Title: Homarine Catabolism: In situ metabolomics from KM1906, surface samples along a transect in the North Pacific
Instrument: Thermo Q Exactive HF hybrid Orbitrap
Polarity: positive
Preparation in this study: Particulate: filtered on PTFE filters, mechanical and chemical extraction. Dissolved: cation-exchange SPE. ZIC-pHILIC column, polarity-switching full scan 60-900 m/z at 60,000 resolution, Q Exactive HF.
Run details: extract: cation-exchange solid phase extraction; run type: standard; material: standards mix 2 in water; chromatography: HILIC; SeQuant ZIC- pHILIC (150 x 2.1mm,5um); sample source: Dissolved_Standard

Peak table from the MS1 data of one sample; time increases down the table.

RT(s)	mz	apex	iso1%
1023	278.903	9.3e4	-
1023	240.918	4.7e4	-
1023	402.884	3.3e4	-
1025	168.946	1.3e5	-
1025	164.930	5.4e4	-
1025	136.950	4.5e4	-
1025	226.936	2.6e4	-
1025	98.072	1.3e5	-
1026	335.945	2.1e4	-
1027	378.862	3.0e4	-
1029	479.863	2.2e4	-
1030	398.913	2.0e4	-
1031	122.007	5.9e4	-
1031	124.041	2.8e4	-
1032	234.918	1.2e5	-
1032	268.893	4.2e4	-
1032	438.842	3.1e4	-
1037	315.920	2.3e4	-
1038	296.918	2.6e4	-
1038	184.920	2.0e4	-
1039	144.927	1.3e5	-
1039	220.925	5.3e4	-
1039	274.910	4.4e4	-
1039	311.945	2.6e4	-
1039	274.894	2.0e4	-
1039	373.946	2.8e4	-
1039	130.958	2.1e4	-
1040	162.929	1.1e5	-
1040	378.901	4.8e4	-
1040	496.871	2.1e4	-
1041	300.885	5.5e4	-
1041	351.938	5.3e4	-
1041	356.881	4.1e4	-
1041	421.045	2.1e4	-
1041	250.892	2.1e4	-
1042	186.944	6.9e4	-
1043	452.881	9.2e4	25
1043	374.903	6.5e4	-
1043	273.960	2.4e4	-
1044	227.227	2.0e4	-
1045	120.972	5.4e4	-
1045	202.933	3.0e4	-
1045	338.870	2.3e4	-
1045	280.984	2.2e4	-
1045	412.889	2.1e4	-
1045	219.983	2.1e4	-
1046	142.948	6.7e4	-
1046	203.956	6.1e4	-
1046	106.972	2.0e4	-
1050	202.922	1.1e5	-
1051	242.907	2.3e4	-
1052	186.912	2.3e4	-
1055	140.959	5.3e4	-
1056	375.938	7.3e4	-
1056	418.894	4.1e4	24
1056	186.953	3.6e4	-
1056	93.041	2.0e4	-
1057	230.916	2.8e4	-
1058	96.958	7.5e4	-
1058	536.864	2.5e4	-
1059	208.934	3.0e4	-
1059	207.018	2.2e4	-
1062	193.002	2.0e4	-
1065	134.063	5.5e4	-
1068	77.039	4.9e4	-
1068	590.715	4.0e4	-
1069	384.829	4.0e4	-
1070	98.072	1.4e5	-
1070	347.879	9.4e4	-
1070	382.888	5.7e4	-
1070	597.791	5.4e4	-
1070	264.892	4.0e4	-
1070	325.885	3.0e4	-
1070	556.828	2.6e4	-
1070	381.854	2.5e4	-
1071	340.866	1.2e5	-
1071	568.734	8.6e4	-
1071	521.818	3.5e4	-
1071	786.651	2.8e4	-
1072	341.862	3.6e4	-
1072	258.930	2.6e4	-
1073	300.844	7.3e4	-
1073	134.063	4.5e4	-
1073	286.874	2.3e4	-
1073	759.713	2.1e4	-
1073	302.990	2.0e4	-
1074	335.910	1.4e5	-
1074	360.906	1.0e5	-
1074	776.739	8.6e4	-
1074	278.862	6.4e4	-
1074	754.758	5.8e4	-
1074	788.811	4.6e4	-
1074	547.845	4.4e4	-
1074	624.728	4.4e4	-
1074	808.632	2.9e4	-
1074	352.937	2.3e4	-
1074	276.964	2.3e4	-
1074	425.856	2.2e4	-
1074	492.324	2.1e4	-
1074	574.825	2.1e4	-
1074	579.780	2.0e4	-
1075	541.796	1.5e5	-
1075	303.915	1.4e5	-
1075	536.841	1.2e5	-
1075	497.832	1.0e5	-
1075	285.964	6.9e4	-
1075	781.695	6.5e4	-
1075	803.676	6.3e4	-
1075	793.766	5.7e4	-
1075	771.784	4.2e4	-
1075	602.746	3.9e4	-
1075	569.827	3.6e4	-
1075	357.892	3.2e4	-
1075	516.863	3.0e4	-
1075	562.721	2.7e4	-
1075	394.905	2.6e4	-
1075	531.885	2.5e4	-
1075	561.783	2.0e4	-
1076	502.786	8.7e4	-
1076	490.893	5.5e4	-
1076	798.721	4.9e4	-
1076	319.880	4.3e4	-
1076	542.890	3.9e4	-
1076	592.836	3.1e4	-
1076	298.959	2.9e4	-
1076	535.781	2.6e4	-
1076	520.355	2.4e4	-
1076	540.742	2.3e4	-
1077	227.226	2.3e4	-
1077	303.903	2.3e4	-
1078	344.929	4.2e4	-
1078	366.911	3.4e4	-
1079	495.849	5.8e4	-
1079	480.817	3.6e4	-
1079	369.861	3.0e4	-
1080	307.946	1.2e5	-
1080	362.847	9.7e4	-
1080	322.826	4.6e4	-
1080	618.774	3.2e4	-
1080	123.117	2.2e4	-
1081	328.834	1.2e5	-
1081	500.804	4.4e4	-
1082	562.810	2.2e4	-
1083	363.844	3.4e4	-
1083	584.791	2.3e4	-
1083	131.118	2.1e4	-
1084	143.040	1.3e5	-
1084	142.996	3.4e4	-
1084	368.827	2.9e4	-
1087	502.800	2.5e4	-
1089	390.964	2.1e4	-
1089	105.034	2.1e4	-
1090	399.891	4.8e4	-
1091	134.063	4.9e4	-
1094	391.961	5.7e4	-
1094	384.403	2.8e4	-
1094	416.050	2.0e4	-
1095	119.040	5.2e4	-
1096	91.051	2.7e4	-
1096	122.097	2.1e4	-
1096	376.938	2.0e4	-
1097	340.268	2.4e4	-
1098	244.933	2.5e4	-
1098	108.045	2.0e4	-
1098	275.928	2.0e4	-
1099	223.074	2.3e4	-
1099	420.332	2.2e4	-
1099	166.064	2.2e4	-
1100	159.065	2.2e4	-
1101	246.099	2.1e4	-
1101	113.071	2.0e4	-
1102	442.814	2.2e4	-
1102	353.935	2.0e4	-
1103	354.926	1.0e5	-
1103	386.818	9.5e4	-
1103	211.097	2.0e4	-
1103	124.097	2.0e4	-
1104	77.039	6.2e4	-
1104	464.797	2.5e4	-
1105	359.881	9.0e4	-
1105	408.800	4.8e4	-
1105	227.227	2.2e4	-
1105	447.926	2.1e4	-
1105	273.127	4.1e4	-
1105	420.832	2.5e4	-
1105	340.348	2.0e4	-
1105	167.154	2.0e4	-
1106	207.018	2.5e4	-
1106	156.991	2.2e4	-
1107	230.916	3.5e4	-
1107	479.862	2.0e4	-
1110	454.877	2.1e4	-
1111	98.072	1.5e5	-
1111	166.050	2.1e4	-
1112	128.093	2.4e4	-
1112	100.051	2.3e4	-
1112	107.086	2.0e4	-
1113	123.055	1.4e5	-
1113	318.939	4.9e4	-
1113	172.116	2.6e4	-
